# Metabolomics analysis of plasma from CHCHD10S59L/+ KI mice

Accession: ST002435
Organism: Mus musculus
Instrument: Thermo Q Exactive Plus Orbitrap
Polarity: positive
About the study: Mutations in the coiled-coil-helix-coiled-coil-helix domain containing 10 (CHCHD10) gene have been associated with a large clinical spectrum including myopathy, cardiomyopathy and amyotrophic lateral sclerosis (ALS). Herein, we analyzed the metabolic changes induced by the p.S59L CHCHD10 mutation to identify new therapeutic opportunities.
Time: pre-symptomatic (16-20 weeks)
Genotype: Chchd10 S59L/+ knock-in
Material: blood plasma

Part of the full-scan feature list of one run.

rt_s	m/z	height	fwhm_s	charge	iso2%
682	604.408	2.8e5	3	1	-
682	367.992	5.2e5	63	-	-
684	144.102	1.9e6	4	1	-
686	83.061	2.0e6	210	-	-
686	509.336	6.3e5	3	1	-
686	112.076	5.9e5	43	-	-
686	590.310	3.4e5	5	1	-
687	132.066	4.4e5	3	-	-
687	235.093	2.0e6	5	1	-
687	229.119	9.5e5	5	-	-
687	160.061	9.3e5	4	1	-
687	247.093	4.5e5	4	1	-
687	450.226	2.8e5	4	-	-
688	104.108	6.7e5	26	-	-
689	143.082	4.5e5	5	-	-
689	480.237	3.2e5	3	1	-
690	509.802	3.9e5	3	2	-
690	550.315	3.5e5	4	1	-
690	466.221	3.1e5	5	1	-
690	448.211	2.7e5	4	1	-
691	152.071	4.6e5	5	-	-
691	504.829	5.7e5	5	2	-
695	438.226	6.7e5	4	1	-
698	212.103	6.3e5	4	1	-
699	282.280	8.8e5	1	1	-
699	296.259	6.4e5	2	1	-
699	530.349	5.3e5	1	1	-
699	485.291	3.3e5	1	-	-
699	280.264	2.9e5	2	1	-
699	496.341	2.8e5	1	-	-
699	100.076	4.8e5	187	-	-
699	469.771	3.1e5	5	2	-
700	442.221	5.2e5	3	-	-
702	74.061	5.1e5	28	-	-
702	496.289	4.7e5	4	-	-
703	495.787	6.7e5	4	-	-
703	608.321	3.0e5	7	1	-
705	638.369	4.3e5	7	1	-
705	496.795	1.0e6	3	2	-
705	129.066	3.0e5	26	-	-
706	141.066	2.2e6	4	1	-
706	515.803	5.1e5	6	-	-
707	516.304	3.5e5	6	2	-
710	624.353	4.2e5	7	1	9
710	490.813	3.8e5	4	2	-
711	412.211	9.8e5	5	1	-
711	304.125	4.1e5	4	2	-
712	509.802	6.2e5	5	2	-
713	455.756	5.2e5	5	1	-
713	470.797	3.4e5	3	1	-
713	456.257	3.2e5	5	-	-
716	483.805	8.7e5	4	2	-
716	243.183	1.2e6	4	2	-
716	489.805	1.1e6	5	1	-
717	424.211	1.3e6	3	-	-
717	490.307	6.6e5	4	2	-
718	482.779	1.3e6	3	2	-
718	570.342	4.3e5	27	1	-
719	490.288	4.4e5	5	2	-
719	474.782	4.1e5	5	2	-
719	461.755	4.6e5	3	2	-
720	295.177	3.7e5	5	1	-
720	489.787	6.8e5	5	-	-
721	112.076	5.4e5	8	-	-
721	114.092	4.8e5	2	-	-
722	468.237	5.8e5	3	1	-
722	428.206	4.8e5	4	1	-
723	469.808	2.7e5	4	2	-
724	276.120	7.3e5	4	-	-
724	467.774	3.5e5	5	2	-
725	282.280	4.3e5	3	1	-
725	495.787	1.3e6	5	2	-
725	114.092	5.1e5	4	-	-
727	496.794	1.6e6	5	2	-
727	456.781	5.5e5	4	2	-
729	474.781	2.2e6	3	2	-
729	469.789	1.5e6	9	2	-
729	61.041	5.8e5	14	-	-
730	470.792	2.9e5	8	-	-
732	112.076	5.3e5	3	-	-
732	72.082	4.0e5	14	-	-
734	86.061	5.8e5	2	-	-
734	72.082	3.8e5	1	-	-
735	448.748	3.5e5	8	-	-
735	497.802	3.0e5	4	2	-
735	184.074	4.8e5	5	-	-
735	448.784	4.6e5	4	2	-
736	481.755	8.1e5	4	2	-
736	72.082	4.3e5	2	-	-
736	112.076	5.3e5	7	-	-
736	74.061	5.3e5	51	-	-
737	455.792	3.4e5	5	1	-
738	490.288	7.5e5	5	1	7
738	120.102	3.6e5	38	1	-
738	489.787	1.3e6	6	1	-
739	461.774	9.1e5	8	-	-
741	462.275	4.5e5	8	-	-
741	462.764	4.1e5	3	2	-
741	119.090	3.7e5	9	-	-
741	468.781	3.7e5	13	-	-
741	477.782	4.7e5	4	-	-
742	454.766	4.4e5	7	2	-
742	112.076	5.1e5	3	-	-
744	61.041	5.5e5	19	-	-
744	208.040	3.9e5	50	-	-
744	167.013	1.9e6	51	-	-
744	503.784	3.7e5	8	-	-
745	125.987	1.4e6	50	-	-
745	86.061	6.0e5	10	-	-
745	143.997	4.3e5	45	-	-
745	488.779	2.8e5	6	2	-
745	84.960	5.9e5	49	-	-
745	114.092	5.1e5	18	-	-
745	474.764	3.1e5	7	-	-
746	408.180	3.0e5	6	1	-
746	460.766	2.8e5	10	-	-
746	148.043	1.9e6	4	1	5
746	205.083	1.2e6	5	1	-
746	130.050	3.1e5	5	-	-
747	398.195	9.8e5	5	1	-
747	112.076	5.3e5	4	-	-
747	456.777	3.6e5	5	2	-
748	119.090	3.7e5	8	-	-
749	184.170	2.8e5	7	-	-
749	112.076	5.2e5	2	-	-
750	483.786	7.2e5	14	2	-
750	72.082	4.8e5	33	-	-
750	441.252	4.3e5	10	-	-
751	112.076	4.9e5	4	-	-
751	422.195	3.2e5	3	1	-
752	497.784	2.7e5	9	2	-
752	86.061	5.4e5	9	1	-
754	476.273	1.7e6	6	-	-
755	448.749	5.8e5	3	-	-
755	481.771	3.9e5	7	2	-
755	70.066	3.3e5	34	-	-
755	453.758	3.2e5	5	2	-
756	449.250	3.2e5	4	-	-
757	477.281	2.0e6	9	2	-
757	469.771	1.5e6	16	-	-
757	489.769	1.2e6	7	2	-
758	122.072	1.0e6	2	-	-
758	61.041	5.7e5	2	-	-
759	470.273	8.3e5	16	-	-
759	441.776	3.6e5	10	2	-
760	420.753	3.9e5	9	2	-
760	144.048	1.0e6	5	-	-
760	61.041	5.6e5	2	-	-
760	112.076	5.3e5	18	-	-
761	114.092	5.0e5	4	-	-
762	244.166	2.9e5	4	-	-
763	266.160	5.5e5	4	-	-
763	230.151	1.4e6	5	1	-
764	440.750	1.2e6	7	2	-
765	447.758	1.5e6	14	2	-
765	86.061	5.5e5	13	-	-
766	61.041	5.6e5	7	-	-
766	483.768	4.8e5	9	2	-
768	468.763	1.1e6	6	2	-
768	114.092	5.2e5	8	-	-
769	61.041	5.2e5	1	-	-
769	440.768	3.8e5	14	2	-
769	446.750	3.6e5	13	-	-
769	490.777	5.5e5	14	2	-
770	476.761	3.2e5	9	-	-
770	61.041	5.8e5	2	-	-
771	119.090	4.1e5	21	-	-
771	454.748	1.0e6	7	2	-
771	61.041	5.5e5	5	-	-
771	86.061	5.4e5	3	-	-
772	449.250	2.9e5	5	-	-
772	448.748	6.2e5	5	1	-
772	464.267	2.9e5	9	-	-
774	436.253	5.4e5	13	-	-
774	470.779	3.9e5	8	1	-
774	489.331	3.5e5	3	2	-
774	477.281	2.7e5	7	-	-
775	143.997	3.3e5	22	-	-
776	244.166	7.6e5	5	-	-
778	434.767	8.6e5	4	2	-
779	146.981	1.7e6	1	-	-
779	113.964	1.6e6	2	-	-
779	159.969	9.8e5	2	-	-
779	119.090	8.9e5	6	-	-
779	154.991	8.7e5	2	-	-
779	130.967	5.5e5	3	-	-
779	298.275	3.7e5	2	-	-
779	296.259	1.1e6	2	-	-
779	280.264	5.2e5	2	-	-
779	143.082	4.1e5	3	-	-
779	113.071	3.9e5	3	-	-
779	81.046	3.0e5	3	-	-
780	144.102	2.0e6	3	-	-
780	114.067	1.2e6	3	-	-
780	138.055	1.2e6	3	1	-
780	181.989	1.1e6	3	-	-
780	140.996	8.4e5	2	-	-
780	132.077	6.4e5	3	-	-
780	140.962	6.2e5	2	-	-
780	158.118	5.5e5	3	-	-
780	204.124	5.2e5	3	-	-
780	161.970	4.0e5	2	-	-
780	160.134	4.0e5	3	-	-
780	468.818	3.8e5	2	-	-
780	178.991	3.8e5	3	-	-
780	165.983	3.8e5	3	-	-
780	221.111	3.7e5	3	-	-
780	339.229	3.3e5	3	-	-
780	345.896	3.3e5	2	-	-
780	201.009	3.2e5	2	-	-
780	337.261	2.9e5	2	-	-
780	98.962	2.9e5	2	-	-
780	86.097	2.8e5	3	-	-
780	488.824	1.9e6	1	1	-
780	527.850	1.9e6	1	1	15
780	453.786	1.8e6	1	1	-
780	508.829	1.8e6	1	1	16
780	504.835	1.7e6	1	1	29
780	162.113	1.5e6	3	-	-
780	299.890	1.5e6	2	1	43
780	186.957	1.3e6	2	-	-
780	467.803	1.3e6	1	-	-
780	512.823	1.2e6	2	1	-
780	486.825	1.2e6	1	1	-
780	128.951	1.2e6	3	-	-
780	507.845	1.1e6	1	1	-
780	200.973	1.0e6	2	-	-
780	169.978	9.9e5	3	-	-
780	484.829	8.4e5	1	1	-
780	170.118	8.3e5	3	1	-
780	449.791	7.7e5	2	-	-
780	489.807	7.6e5	1	-	-
780	116.972	7.0e5	2	-	-
780	282.280	6.9e5	2	-	-
780	158.962	6.6e5	2	-	-
780	143.959	6.6e5	2	-	-
780	226.013	6.5e5	2	-	-
780	182.962	6.3e5	3	-	-
780	227.983	6.0e5	2	-	-
780	469.802	5.7e5	1	-	-
780	306.893	5.5e5	2	-	-
780	349.019	5.4e5	3	-	-
780	199.988	5.2e5	2	-	-
780	531.845	4.6e5	1	-	-
780	140.952	4.3e5	2	-	-
780	451.791	4.2e5	1	-	-
780	280.869	4.0e5	2	-	-
780	485.292	3.8e5	2	-	-
780	340.917	3.5e5	2	-	-
780	276.874	3.4e5	2	-	-
780	142.991	3.4e5	2	-	-
780	533.753	3.4e5	2	-	-
780	485.813	3.3e5	1	-	-
780	537.748	3.2e5	1	-	-
780	511.840	3.2e5	1	-	-
780	145.955	3.1e5	2	-	-
780	258.863	3.0e5	2	-	-
780	535.839	2.9e5	1	-	-
780	446.248	2.9e5	3	-	-
780	224.988	2.9e5	2	-	-
780	525.856	2.9e5	2	-	-
780	502.840	2.8e5	2	-	-
780	182.023	2.8e5	2	-	-
781	325.249	4.0e5	3	-	-
781	317.901	3.7e5	2	-	-
781	359.912	3.3e5	3	-	-
781	382.928	3.2e5	2	-	-
782	454.748	2.0e6	5	2	-
782	441.758	1.8e6	13	2	-
783	462.257	3.7e5	5	-	-
783	157.170	6.9e5	4	1	-
785	112.076	5.3e5	14	-	-
786	112.076	5.1e5	3	1	-
787	427.761	8.4e5	4	2	-
787	475.771	3.6e5	6	-	-
787	440.750	3.0e5	13	-	-
788	303.885	3.0e5	2	-	-
788	112.088	2.2e6	4	-	-
788	95.061	7.5e5	5	1	-
791	461.756	7.1e5	4	-	-
791	100.076	3.4e5	22	-	-
791	382.164	3.0e5	4	-	-
793	400.211	3.8e5	4	1	-
793	130.050	3.3e5	2	-	-
793	219.098	2.3e6	6	-	-
793	420.753	1.7e6	4	2	-
793	244.166	8.6e5	5	1	-
794	130.050	3.2e5	1	-	-
794	355.012	3.5e5	9	-	-
795	70.066	3.4e5	31	-	-
795	113.108	8.2e5	6	1	-
795	230.151	3.6e5	5	1	-
796	74.061	4.9e5	22	-	-
797	296.259	3.1e5	1	-	-
799	448.748	7.0e5	13	-	-
799	428.244	2.1e6	11	2	-
800	455.756	6.7e5	14	-	-
800	112.076	5.3e5	4	-	-
800	72.082	5.0e5	35	-	-
801	100.076	2.9e5	1	-	-
802	125.987	5.0e5	1	-	-
802	456.257	3.9e5	14	1	-
802	70.066	3.0e5	5	-	-
802	74.061	5.3e5	16	-	-
803	461.756	5.4e5	5	2	-
804	125.987	4.7e5	16	-	-
804	413.745	2.2e6	4	2	-
804	111.075	4.6e5	5	-	-
805	384.179	2.8e5	4	1	-
807	130.159	2.9e5	277	-	-
808	120.102	4.0e5	75	-	-
808	104.071	3.4e5	124	-	-
808	132.066	2.8e5	272	-	-
808	112.076	5.3e5	6	-	-
808	114.092	5.2e5	48	-	-
808	449.250	3.6e5	20	-	-
809	354.013	3.1e5	7	-	-
809	144.983	2.8e5	12	-	-
811	112.076	5.5e5	4	-	-
811	104.108	3.8e5	18	1	-
813	60.045	5.2e5	162	-	-
813	158.093	4.2e5	4	-	-
814	70.066	4.6e5	10	-	-
814	176.117	2.9e5	4	-	-
815	104.071	2.9e5	20	-	-
816	412.175	4.4e5	4	-	-
816	136.112	3.0e5	237	-	-
816	112.076	5.0e5	1	-	-
817	697.031	3.7e5	5	-	-
817	350.022	1.0e6	7	1	47
817	235.093	7.2e5	11	-	-
817	371.001	3.4e5	11	1	44
818	699.026	3.1e5	5	-	-
820	129.103	5.9e5	8	-	-
820	454.748	3.6e5	4	2	-
820	161.129	3.2e5	12	-	-
828	454.748	3.4e5	4	2	-
832	125.987	3.5e5	17	-	-
832	138.103	3.1e5	4	-	-
832	74.061	5.2e5	31	-	-
834	356.148	1.3e6	7	1	-
836	147.113	1.5e6	10	-	-
839	104.108	8.0e5	2	1	-
840	104.071	2.9e5	42	-	-
841	161.129	3.1e5	9	-	-
844	120.102	3.5e5	91	-	-
845	125.987	3.7e5	13	-	-
848	74.061	4.3e5	2	-	-
850	74.061	4.6e5	2	-	-
852	74.061	5.1e5	4	-	-
853	420.717	4.4e5	7	1	-
855	581.019	2.8e5	5	1	73
855	332.040	8.8e5	6	1	39
855	295.006	2.7e5	6	1	29
856	342.132	6.5e5	6	1	-
856	70.066	6.2e5	22	1	-
856	274.140	5.1e5	4	1	-
857	115.087	4.3e5	6	1	-
857	133.098	1.3e6	6	1	-
858	60.045	4.6e5	14	-	-
860	74.061	5.3e5	15	-	-
863	392.703	1.5e6	4	2	-
870	392.703	1.4e6	5	2	-
871	112.076	5.9e5	113	-	-
871	240.100	5.0e5	5	1	-
872	74.061	5.1e5	6	-	-
872	60.045	4.5e5	27	-	-
872	125.987	3.7e5	37	-	-
876	61.041	6.6e5	293	-	-
876	84.082	1.7e6	5	-	-
876	129.103	3.1e5	5	-	-
877	74.061	4.9e5	1	-	-
877	70.066	3.6e5	31	-	-
878	100.076	3.6e5	181	-	-
880	74.061	5.0e5	11	-	-
880	558.795	2.9e5	6	2	-
880	203.151	7.8e5	6	1	-
882	133.098	3.4e5	15	-	-
886	102.092	3.4e5	52	-	-
893	74.061	4.8e5	7	-	-
898	74.061	4.4e5	3	-	-
898	309.166	3.4e5	12	1	-
899	125.987	3.7e5	28	-	-
901	124.087	1.1e6	35	-	-
902	203.151	1.3e6	6	1	-
903	72.082	6.9e5	31	-	-
903	103.124	3.0e5	9	-	-
907	60.045	4.0e5	9	-	-
909	60.045	3.6e5	3	-	-
910	70.066	3.2e5	20	-	-
910	60.045	3.7e5	6	-	-
911	184.170	4.8e5	6	1	-
914	184.109	3.8e5	6	1	-
915	102.092	3.4e5	84	-	-
916	125.987	3.4e5	7	-	-
918	158.154	4.3e5	441	-	-
919	60.045	4.6e5	10	-	-
920	74.061	4.9e5	24	-	-
921	149.024	3.2e5	117	-	-
922	159.077	4.6e5	6	-	-
